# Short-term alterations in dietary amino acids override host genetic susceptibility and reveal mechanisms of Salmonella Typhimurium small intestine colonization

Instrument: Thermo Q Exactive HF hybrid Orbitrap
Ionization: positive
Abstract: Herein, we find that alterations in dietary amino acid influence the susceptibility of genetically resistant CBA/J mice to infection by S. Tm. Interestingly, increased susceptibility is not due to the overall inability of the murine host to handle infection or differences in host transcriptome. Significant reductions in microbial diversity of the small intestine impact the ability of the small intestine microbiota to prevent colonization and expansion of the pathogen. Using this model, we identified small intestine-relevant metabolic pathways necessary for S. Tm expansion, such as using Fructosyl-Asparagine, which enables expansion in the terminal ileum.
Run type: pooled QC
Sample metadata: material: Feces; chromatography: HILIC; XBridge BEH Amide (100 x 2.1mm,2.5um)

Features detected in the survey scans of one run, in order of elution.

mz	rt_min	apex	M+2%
359.203	9.56	1.1e6	-
344.127	9.56	9.6e5	-
404.250	9.56	4.4e5	-
361.208	9.56	1.5e6	-
1026.371	9.57	3.1e6	15
274.140	9.57	1.9e6	-
310.113	9.57	7.7e5	41
475.287	9.57	6.5e5	-
726.266	9.57	4.3e5	-
85.029	9.57	2.1e6	-
487.166	9.57	8.1e5	-
130.549	9.57	6.6e5	-
487.287	9.57	6.1e5	-
163.060	9.58	2.4e6	-
247.140	9.58	2.1e6	-
406.145	9.58	2.1e6	-
97.029	9.58	1.8e6	-
145.050	9.58	1.2e6	-
389.214	9.58	1.1e6	-
454.241	9.58	9.3e5	-
282.118	9.58	8.1e5	-
385.219	9.58	7.0e5	-
328.139	9.58	5.3e5	-
356.156	9.58	1.3e6	-
476.271	9.58	1.0e6	-
297.101	9.58	4.7e5	-
444.171	9.58	4.4e5	-
109.028	9.58	4.0e5	-
193.113	9.59	7.5e5	-
367.172	9.59	6.2e5	-
278.123	9.59	9.4e5	-
248.088	9.59	4.3e5	-
278.098	9.59	4.3e5	-
127.039	9.59	1.2e6	-
260.053	9.59	7.6e5	-
397.256	9.59	5.7e5	-
278.087	9.60	2.2e6	-
340.161	9.60	5.9e5	-
280.139	9.60	6.4e5	-
146.129	9.61	6.5e5	-
462.287	9.61	1.7e6	-
458.199	9.61	6.0e5	-
383.203	9.61	5.4e5	-
416.250	9.61	4.8e5	-
319.197	9.62	4.3e5	-
341.157	9.62	9.9e5	-
365.182	9.62	5.1e5	-
488.283	9.62	4.3e5	-
74.096	9.63	3.3e6	-
408.234	9.63	4.9e5	-
408.763	9.63	4.5e5	-
289.187	9.64	3.1e6	-
386.214	9.64	9.3e5	-
685.375	9.64	6.3e5	-
402.235	9.64	4.5e5	-
787.430	9.64	4.3e5	-
438.235	9.64	6.0e5	-
381.188	9.64	5.3e5	-
586.289	9.65	3.4e6	-
303.177	9.65	9.9e5	-
400.230	9.66	4.8e5	-
333.213	9.66	3.7e6	-
700.326	9.66	7.5e5	-
462.256	9.66	5.6e5	-
431.236	9.66	5.2e5	-
445.277	9.66	4.3e5	-
319.125	9.67	8.2e5	-
417.246	9.67	5.3e5	-
415.242	9.67	4.6e5	-
360.224	9.67	8.9e5	-
334.216	9.67	5.9e5	-
475.251	9.68	4.7e5	-
74.096	9.69	3.1e6	-
359.192	9.69	4.6e5	-
257.124	9.69	1.8e6	-
331.198	9.70	1.6e6	-
835.892	9.70	9.2e5	-
437.134	9.70	6.3e5	-
574.332	9.70	4.8e5	-
347.192	9.70	4.7e5	-
347.204	9.70	4.7e5	-
378.248	9.70	8.8e5	-
711.402	9.71	4.1e5	-
219.134	9.72	1.3e6	-
346.208	9.72	1.4e6	-
375.199	9.72	1.1e6	-
415.224	9.72	6.1e5	-
711.737	9.72	5.7e5	-
342.139	9.73	2.2e6	-
377.130	9.73	5.5e5	-
328.161	9.73	4.5e5	-
982.492	9.73	4.6e5	-
275.171	9.73	1.4e6	-
517.273	9.74	4.8e5	-
213.098	9.75	1.1e6	-
571.315	9.75	4.5e5	-
314.171	9.76	6.2e5	-
248.088	9.77	2.3e6	-
222.656	9.77	1.6e6	-
457.204	9.77	4.0e5	-
257.179	9.78	5.1e5	-
397.256	9.78	7.5e5	-
344.181	9.80	6.1e5	-
520.796	9.80	4.3e5	-
522.814	9.80	1.7e6	-
416.225	9.80	1.3e6	-
358.208	9.81	3.4e6	-
271.104	9.81	5.5e5	-
399.144	9.81	1.5e6	6
286.140	9.82	2.2e6	-
523.315	9.82	9.7e5	-
118.086	9.82	7.8e5	-
448.240	9.82	5.5e5	-
685.259	9.82	4.8e5	-
359.204	9.83	8.7e5	-
456.743	9.83	7.9e5	-
447.256	9.83	4.4e5	-
474.267	9.84	8.0e5	-
319.197	9.84	1.6e6	-
285.119	9.85	1.2e6	-
74.096	9.85	3.4e6	-
487.360	9.85	5.8e5	-
400.230	9.85	4.1e5	-
422.276	9.86	7.1e5	-
337.160	9.86	4.3e5	-
347.192	9.86	1.4e6	-
479.788	9.86	6.1e5	-
755.310	9.86	5.7e5	-
244.184	9.87	4.1e5	-
333.188	9.88	8.1e5	-
472.166	9.89	5.9e5	-
684.255	9.89	1.8e6	-
300.119	9.90	4.6e5	-
388.292	9.90	4.4e5	-
303.177	9.91	1.6e6	-
337.183	9.91	5.1e5	-
320.218	9.91	4.7e5	-
270.120	9.91	2.8e6	-
314.146	9.91	9.0e5	-
386.167	9.91	6.5e5	-
293.182	9.91	4.0e5	-
433.740	9.92	5.2e5	-
570.324	9.93	4.4e5	-
434.261	9.93	4.9e5	-
388.219	9.93	4.4e5	-
663.380	9.94	1.1e6	-
517.275	9.94	1.0e6	-
319.161	9.94	3.2e6	2
205.138	9.94	1.6e6	-
332.193	9.95	3.1e6	-
376.146	9.95	6.0e5	-
277.159	9.95	5.7e5	-
319.133	9.95	2.1e6	-
258.174	9.96	7.8e5	-
361.183	9.96	1.0e6	-
365.105	9.96	6.4e5	-
517.777	9.96	5.8e5	-
405.209	9.96	5.7e5	-
254.653	9.96	4.3e5	-
343.123	9.97	1.1e6	-
535.293	9.97	8.6e5	-
664.383	9.97	4.4e5	-
337.183	9.98	8.1e5	-
910.942	9.98	5.1e5	-
335.156	9.98	4.6e5	-
285.119	9.99	1.2e6	-
243.109	9.99	2.0e6	-
607.297	9.99	4.9e5	-
910.441	10.00	5.7e5	-
333.177	10.01	8.2e5	-
74.096	10.01	3.3e6	-
376.219	10.01	4.3e5	-
519.192	10.01	1.8e6	6
205.118	10.01	1.3e6	-
84.292	10.01	8.9e5	-
338.169	10.02	1.8e6	-
683.396	10.02	4.1e5	-
405.198	10.02	4.3e5	-
263.143	10.03	4.6e5	-
84.292	10.03	4.0e5	-
263.154	10.04	6.2e5	-
563.796	10.04	5.2e5	-
267.156	10.04	4.3e5	-
536.218	10.05	1.9e6	-
305.182	10.05	1.7e6	-
271.104	10.05	1.7e6	-
488.257	10.05	7.5e5	-
349.208	10.06	5.1e5	-
265.176	10.06	2.7e6	-
303.177	10.06	1.3e6	-
118.086	10.07	8.6e5	-
337.162	10.07	9.3e5	-
337.183	10.08	8.6e5	-
377.203	10.08	7.2e5	-
130.098	10.08	5.3e5	-
244.171	10.08	5.3e5	-
487.335	10.08	4.3e5	-
388.292	10.08	2.3e6	-
390.209	10.08	5.2e5	13
487.215	10.08	4.6e5	-
194.650	10.09	8.1e5	-
360.199	10.10	1.8e6	-
389.295	10.10	4.1e5	-
291.166	10.10	4.1e5	-
337.184	10.11	6.6e5	-
359.229	10.12	4.9e5	-
346.208	10.12	7.5e5	-
684.255	10.13	2.6e6	7
360.176	10.14	5.9e5	-
391.193	10.14	4.2e5	-
543.270	10.14	7.6e5	-
309.155	10.15	5.1e5	-
401.061	10.17	2.2e6	3
347.167	10.17	6.8e5	-
310.163	10.17	5.1e5	-
838.405	10.17	4.6e5	-
376.219	10.17	4.5e5	-
175.119	10.18	6.2e5	-
224.176	10.18	4.2e5	-
539.330	10.19	1.3e6	-
319.172	10.19	7.4e5	-
84.081	10.19	5.4e5	-
291.130	10.19	4.2e5	-
309.155	10.20	6.6e5	-
404.214	10.20	6.2e5	-
389.214	10.20	1.2e6	-
438.725	10.21	4.4e5	-
252.163	10.22	5.6e5	-
494.733	10.22	5.1e5	-
534.288	10.22	4.4e5	-
291.155	10.23	2.0e6	-
331.147	10.23	7.2e5	-
310.163	10.23	5.8e5	-
617.324	10.23	5.0e5	-
320.181	10.23	4.7e5	-
497.769	10.23	4.3e5	-
289.162	10.23	1.0e6	-
595.324	10.23	9.2e5	-
118.086	10.23	8.7e5	-
77.290	10.23	5.7e5	-
346.183	10.23	4.3e5	-
332.193	10.24	1.9e6	-
393.721	10.25	4.5e5	-
311.169	10.26	1.0e6	-
273.144	10.26	8.0e5	-
383.240	10.26	6.6e5	-
310.163	10.26	5.4e5	-
309.155	10.26	6.1e5	-
118.086	10.27	8.6e5	-
604.305	10.27	5.4e5	-
328.125	10.27	5.0e5	-
411.246	10.28	7.8e5	-
241.031	10.29	4.0e5	-
279.677	10.29	1.0e6	-
74.096	10.29	3.1e6	-
447.220	10.29	5.5e5	-
390.198	10.30	6.7e5	-
118.086	10.30	8.0e5	-
572.242	10.31	1.2e6	-
308.182	10.31	6.5e5	-
319.161	10.32	1.8e6	-
376.219	10.32	6.8e5	-
316.684	10.32	5.5e5	-
291.166	10.32	1.5e6	-
335.192	10.32	9.1e5	-
74.096	10.33	3.2e6	-
363.187	10.33	1.2e6	-
475.226	10.33	6.3e5	-
310.163	10.33	4.5e5	-
118.086	10.33	8.3e5	-
298.187	10.34	6.0e5	-
309.157	10.34	4.4e5	-
151.035	10.34	3.5e6	-
362.203	10.34	6.4e5	-
846.308	10.34	5.6e5	12
153.033	10.35	9.2e5	-
851.264	10.35	4.3e5	-
112.006	10.35	1.4e6	-
82.538	10.35	4.1e5	-
94.045	10.36	4.1e5	-
155.030	10.36	2.8e6	-
152.036	10.36	2.5e6	-
123.040	10.36	1.2e6	-
112.006	10.37	2.9e6	-
318.177	10.38	6.5e5	-
351.206	10.38	4.9e5	-
109.025	10.40	5.8e5	-
423.955	10.40	5.1e5	-
309.974	10.40	4.4e5	-
116.001	10.40	5.1e5	-
315.688	10.41	4.1e5	-
171.043	10.42	6.6e5	-
283.026	10.42	6.3e5	-
684.255	10.42	1.6e6	-
689.198	10.42	4.7e5	-
125.038	10.45	4.9e5	-
338.970	10.46	6.2e5	-
82.538	10.47	2.8e6	-
225.987	10.47	1.5e6	-
355.980	10.47	5.8e5	-
94.045	10.47	1.4e6	-
73.532	10.47	1.2e6	-
337.969	10.47	1.7e6	-
339.967	10.47	7.8e5	-
170.047	10.47	5.6e5	-
242.000	10.48	3.1e6	29
74.096	10.48	3.0e6	-
224.990	10.48	1.4e6	-
156.031	10.48	6.8e5	-
268.948	10.48	4.1e5	-
114.004	10.48	3.3e6	-
316.977	10.48	1.7e6	27
157.028	10.48	7.9e5	-
221.008	10.48	6.4e5	-
109.025	10.48	6.1e5	-
347.167	10.48	5.2e5	-
161.971	10.48	4.7e5	14
83.536	10.48	4.1e5	-
132.014	10.49	6.2e5	-
146.030	10.49	6.2e5	-
384.952	10.49	4.1e5	-
82.014	10.49	1.4e6	-
73.532	10.49	1.1e6	-
182.962	10.49	6.7e5	-
244.024	10.49	5.6e5	-
206.992	10.49	4.4e5	-
123.040	10.50	2.7e6	-
192.062	10.50	7.3e5	-
203.998	10.50	6.1e5	-
378.996	10.50	4.6e5	-
331.135	10.50	2.7e6	15
445.115	10.51	5.9e5	-
111.011	10.52	2.8e6	-
319.161	10.52	4.4e5	-
522.203	10.52	1.1e6	6
252.163	10.54	6.9e5	-
616.318	10.54	6.3e5	-
152.039	10.55	1.7e6	-
169.046	10.56	1.7e6	-
310.163	10.57	5.1e5	-
309.155	10.58	5.7e5	-
118.086	10.58	8.1e5	-
348.188	10.58	6.1e5	-
310.163	10.61	8.3e5	-
291.155	10.63	2.2e6	-
77.291	10.63	4.3e5	-
77.290	10.63	9.5e5	-
365.209	10.63	4.8e5	-
349.172	10.63	4.4e5	-
685.352	10.63	4.2e5	-
273.144	10.64	1.5e6	-
990.001	10.64	5.1e5	-
74.096	10.65	3.1e6	-
218.186	10.65	8.5e5	-
118.086	10.65	8.3e5	-
293.136	10.66	1.7e6	-
846.308	10.66	6.0e5	-
617.324	10.66	4.9e5	8
331.147	10.66	1.2e6	-
309.176	10.66	7.8e5	-
479.290	10.68	1.9e6	-
353.218	10.68	1.3e6	-
309.155	10.68	6.8e5	-
584.801	10.69	1.0e6	-
422.224	10.69	4.0e5	-
383.229	10.70	1.7e6	5
118.086	10.70	8.4e5	-
516.325	10.72	5.6e5	-
118.086	10.73	7.7e5	-
156.593	10.73	2.0e6	-
214.640	10.73	4.7e5	-
410.213	10.74	7.8e5	-
434.213	10.74	1.9e6	-
325.160	10.75	6.9e5	-
329.218	10.75	1.7e6	-
146.165	10.76	9.6e5	-
118.086	10.76	8.7e5	-
393.720	10.77	4.2e5	-
162.076	10.78	5.5e5	-
357.224	10.78	1.5e6	-
258.666	10.78	7.9e5	-
175.119	10.78	7.7e5	-
146.165	10.79	1.2e6	-
381.224	10.79	1.8e6	-
338.175	10.79	1.1e6	-
385.146	10.79	4.5e5	-
259.158	10.80	2.2e6	-
517.309	10.80	4.3e5	-
97.029	10.81	1.5e6	-
163.060	10.81	9.9e5	-
278.123	10.81	7.9e5	-
504.192	10.81	6.1e5	-
462.238	10.81	5.8e5	-
200.637	10.81	5.4e5	-
342.139	10.81	4.4e5	-
465.274	10.81	1.9e6	-
76.138	10.81	1.2e6	-
127.039	10.81	6.3e5	-
156.077	10.81	6.3e5	-
667.229	10.82	2.1e6	11
